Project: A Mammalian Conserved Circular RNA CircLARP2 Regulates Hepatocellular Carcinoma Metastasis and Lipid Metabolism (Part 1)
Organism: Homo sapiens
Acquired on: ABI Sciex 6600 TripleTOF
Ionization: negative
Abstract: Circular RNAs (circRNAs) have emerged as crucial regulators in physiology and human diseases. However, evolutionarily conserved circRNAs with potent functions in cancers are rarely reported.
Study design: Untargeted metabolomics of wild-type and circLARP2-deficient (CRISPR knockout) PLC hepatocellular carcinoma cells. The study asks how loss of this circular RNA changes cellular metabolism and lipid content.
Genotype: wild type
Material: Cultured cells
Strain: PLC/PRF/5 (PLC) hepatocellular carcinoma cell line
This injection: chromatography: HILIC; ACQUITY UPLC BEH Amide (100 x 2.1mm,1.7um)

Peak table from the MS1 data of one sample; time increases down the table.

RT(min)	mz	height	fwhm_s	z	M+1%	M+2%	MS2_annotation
6.20	245.075	3.7e4	4	1	9	-
6.20	231.059	3.4e4	4	1	6	2
6.20	291.062	1.6e4	5	-	-	-
6.22	361.138	3.5e4	6	-	-	-
6.22	375.152	2.1e4	5	1	14	-
6.22	197.022	1.1e4	6	-	-	-
6.23	242.079	4.0e5	5	1	6	1	C7H17NO6P-
6.23	316.115	1.8e5	5	1	9	-	C8H20NO6P [M+CH3COO]-
6.23	361.136	3.7e4	6	1	12	-
6.23	171.006	2.2e4	5	1	4	2
6.23	78.958	1.7e4	5	-	-	-
6.23	428.108	1.1e4	5	-	-	-
6.24	433.193	2.1e4	5	1	18	-
6.28	308.096	2.6e4	9	-	-	-	C11H18NO9-
6.30	247.038	8.6e4	4	1	7	3	C8H11N2O5S-
6.30	183.040	3.4e4	8	1	8	-	C7H7N2O4-
6.30	169.061	1.5e4	8	-	-	-
6.30	213.051	9.9e3	9	-	-	-
6.32	378.151	3.2e4	4	1	15	-
6.33	195.049	3.8e4	5	-	-	-
6.33	422.177	3.0e4	4	1	21	-	C16H28N3O10-
6.33	368.106	1.5e4	5	-	-	-
6.34	367.103	1.3e5	5	1	12	-
6.34	309.107	2.9e4	5	1	20	-
6.34	366.108	2.7e4	6	-	-	-
6.34	128.035	2.3e4	5	1	5	-
6.34	131.082	2.2e4	5	1	8	-	C5H11N2O2-
6.34	61.989	1.8e4	8	1	7	-
6.34	383.112	1.8e4	7	-	-	-
6.34	168.076	1.6e4	5	-	-	-
6.36	179.055	1.8e6	5	1	5	1
6.36	239.076	1.9e5	5	1	9	-
6.36	161.045	1.2e5	5	1	6	-
6.36	245.114	5.9e4	6	1	12	-	C10H17N2O5-
6.36	164.038	2.5e4	5	-	-	-
6.36	534.240	1.8e4	3	-	-	-
6.36	267.095	1.2e4	3	-	-	-	C10H16N2NaO5-
6.36	174.087	9.7e3	6	-	-	-
6.36	177.039	9.7e3	5	-	-	-
6.36	87.009	9.3e3	5	-	-	-
6.37	154.061	5.7e5	4	1	6	-
6.37	331.110	4.4e4	5	-	-	-	histidine, C6H9N3O2 [2M+Na-2H]-
6.37	359.121	3.2e4	5	-	-	-	C12H23O12-
6.37	93.045	1.6e4	4	1	6	-
6.37	182.023	1.1e4	7	-	-	-
6.38	137.036	2.0e4	4	1	6	-
6.38	333.056	1.6e4	4	1	13	-
6.39	391.099	4.8e4	3	-	-	-
6.40	140.011	3.6e4	5	-	-	-
6.40	152.996	2.9e4	5	-	-	-
6.41	214.048	2.1e6	5	1	4	1
6.41	78.959	4.9e4	5	-	-	-
6.42	451.085	1.4e5	5	1	10	-
6.42	925.164	2.7e4	3	1	24	7
6.42	467.059	1.0e4	5	-	-	-
6.43	688.125	2.7e4	5	1	25	-
6.43	408.160	2.0e4	7	-	-	-
6.43	218.066	1.8e4	5	1	15	-
6.44	556.162	1.8e4	7	1	25	8
6.47	433.192	1.5e4	4	1	20	-
6.48	117.019	5.1e4	4	-	-	-
6.48	391.099	3.9e4	4	-	-	-
6.48	73.029	2.1e4	5	-	-	-
6.48	338.047	2.0e4	4	1	12	-	C10H16N3O6S2-
6.50	634.067	9.8e3	5	1	29	6
6.53	331.113	8.8e4	8	1	13	1	histidine, C6H9N3O2 [2M+Na-2H]-
6.59	188.056	2.5e5	3	1	6	1
6.59	170.045	2.7e4	3	-	-	-
6.59	144.066	1.5e4	3	1	8	-
6.63	267.070	1.5e4	7	1	10	-
6.65	445.155	4.9e4	4	1	16	4
6.65	315.079	3.2e4	5	1	14	3
6.65	337.061	9.2e3	4	-	-	-
6.66	146.045	6.4e5	5	-	-	-
6.66	128.034	1.5e5	5	-	-	-
6.66	102.055	7.9e4	4	1	4	-
6.68	130.050	1.2e5	5	1	8	1
6.68	88.039	5.7e4	5	1	7	-
6.68	114.019	5.3e4	5	1	4	-
6.68	156.029	5.1e4	5	1	7	-
6.68	343.074	1.8e4	5	1	24	-
6.69	174.040	1.8e6	4	1	5	1
6.69	371.069	1.4e4	3	-	-	-
6.69	115.003	1.3e4	5	1	6	-
6.70	231.062	2.7e5	4	1	7	-
6.70	275.085	1.7e4	4	1	14	-
6.70	187.071	1.0e4	5	-	-	-
6.72	405.164	1.2e4	3	1	21	-	C15H25N4O9-
6.75	261.072	4.6e5	3	1	7	1
6.75	147.030	4.3e4	8	1	7	-
6.75	129.019	3.0e4	10	1	6	1
6.76	331.161	1.3e4	5	-	-	-
6.78	335.073	2.8e4	4	1	11	-
6.78	132.030	1.3e4	6	1	7	-	C4H6NO4-
6.78	243.061	1.1e4	6	-	-	-
6.82	61.988	1.1e4	31	-	-	-
6.83	154.063	7.5e4	11	1	5	1
6.84	154.061	7.4e4	10	1	5	1
6.84	428.215	5.7e4	5	1	17	3	C18H30N5O7-
6.84	435.173	3.0e4	4	1	16	4	C16H27N4O10-
6.86	302.097	6.7e4	4	1	10	-	C11H16N3O7-
6.86	231.098	3.0e4	4	1	9	1	C9H15N2O5-
6.87	160.062	1.1e4	5	1	7	-	C6H10NO4-
6.88	302.100	3.6e4	6	1	18	-	C11H16N3O7-
6.89	225.099	3.5e4	4	1	9	2	C9H13N4O3-
6.89	361.172	2.0e4	4	1	16	-	C14H25N4O7-
6.91	375.040	3.0e4	5	-	-	-
6.92	353.059	3.6e5	3	1	10	7
6.93	177.033	2.6e4	3	-	-	-
6.97	307.113	2.9e4	5	1	10	-	C11H19N2O8-
7.00	492.194	2.6e4	5	1	17	4
7.01	133.013	5.5e4	21	1	4	-
7.03	247.092	7.4e4	5	1	9	1	C9H15N2O6-
7.03	421.155	3.0e4	4	1	15	4
7.03	258.037	2.1e4	6	-	-	-
7.08	128.035	1.6e4	8	-	-	-
7.09	185.057	3.7e4	5	1	7	1
7.09	203.067	1.8e4	5	1	9	-	C7H11N2O5-
7.10	522.203	1.4e4	4	1	23	-
7.11	129.018	3.5e4	4	1	5	-
7.11	173.009	3.5e4	5	1	6	-
7.11	85.029	1.5e4	5	1	4	-
7.15	233.077	2.9e4	6	1	9	-	C8H13N2O6-
7.16	478.178	1.3e4	4	1	19	6
7.18	405.160	2.3e4	4	1	16	-	C15H25N4O9-
7.19	343.091	4.2e4	6	1	11	-	C10H20N2O9P-
7.19	448.168	1.1e4	4	1	18	7
7.20	260.088	1.1e4	4	-	-	-
7.20	60.993	1.0e4	35	-	-	-
7.21	296.037	1.4e5	6	1	8	7
7.21	229.083	1.8e4	4	1	10	-
7.25	243.027	1.7e5	8	1	5	1
7.25	556.138	2.5e4	3	-	-	-
7.25	219.061	1.3e4	3	-	-	-
7.26	340.996	2.5e4	5	-	-	-
7.26	654.105	1.7e4	3	-	-	-
7.26	563.033	1.3e4	3	1	18	-
7.27	540.051	5.4e5	3	1	14	3
7.27	96.960	7.6e4	3	-	-	-
7.27	558.063	7.2e4	3	-	-	-
7.27	604.056	2.0e4	6	-	-	-	C17H24N3O17P2-
7.27	523.041	1.6e4	3	1	22	-
7.28	662.103	2.8e4	5	1	32	7
7.28	422.021	1.3e4	4	-	-	-	C10H18NO13P2-
7.30	499.017	5.1e4	3	-	-	-
7.30	578.983	1.3e4	4	-	-	-
7.32	402.993	9.7e5	6	1	9	3
7.32	629.058	1.5e4	8	-	-	-
7.34	333.059	1.8e5	4	-	-	-	C9H18O11P-
7.34	604.173	3.5e4	7	1	28	-
7.34	323.029	1.4e4	7	-	-	-
7.34	788.985	1.1e4	5	-	-	-
7.34	544.918	1.1e4	5	-	-	-
7.35	606.070	1.7e7	5	1	15	3
7.35	806.999	2.9e5	6	1	20	7
7.35	302.533	9.7e4	5	-	-	-
7.35	809.158	6.7e4	7	-	-	-
7.35	709.020	5.0e4	6	1	27	6
7.35	494.045	3.9e4	4	-	-	-
7.35	1010.073	3.7e4	6	1	38	-
7.35	563.065	3.5e4	4	1	27	-
7.35	464.950	1.9e4	5	-	-	-
7.35	323.025	1.6e4	5	-	-	-
7.35	384.983	1.2e4	5	-	-	-
7.36	482.958	1.0e5	5	1	11	-
7.36	238.889	5.3e4	4	-	-	-
7.36	628.055	4.4e4	6	-	-	-
7.36	202.072	2.4e4	6	1	15	-
7.36	562.923	1.5e4	5	-	-	-
7.36	632.073	9.7e3	8	1	47	-
7.38	810.161	1.9e4	6	-	-	-
7.41	684.053	1.0e4	10	-	-	-
7.42	535.036	9.5e4	3	1	22	4	C14H21N2O16P2-
7.42	428.022	1.2e4	3	1	14	-
7.43	243.027	2.9e4	8	1	9	-
7.44	133.014	1.1e4	10	1	8	-
7.45	617.236	2.0e4	4	1	25	-
7.46	110.985	1.7e4	10	-	-	-
7.46	296.037	1.6e4	7	1	13	-	C8H14N3O5S2-
7.47	189.049	1.8e4	5	1	8	-
7.48	346.055	2.2e5	6	1	10	-
7.50	613.137	3.4e5	5	1	17	4
7.50	322.043	8.3e4	3	-	-	-
7.50	402.079	3.5e4	3	-	-	-
7.50	290.087	3.3e4	4	1	11	-	C11H16NO8-
7.50	637.148	9.9e3	3	-	-	-	C21H30N6O15P-
7.50	60.992	9.2e3	9	-	-	-
7.51	613.140	2.5e5	5	1	23	5
7.51	305.044	4.4e4	4	-	-	-
7.51	171.006	3.3e4	7	-	-	-
7.51	462.101	3.1e4	3	-	-	-
7.52	603.072	2.5e4	5	-	-	-
7.52	585.064	1.4e4	3	1	24	-
7.52	229.012	1.1e4	10	-	-	-
7.53	380.017	1.1e4	5	-	-	-
7.55	403.993	5.9e4	7	1	26	3
7.55	727.101	4.2e4	4	1	26	9
7.55	806.998	4.2e4	3	-	-	-
7.55	709.019	1.7e4	4	1	23	-
7.55	1131.103	1.4e4	4	1	40	16
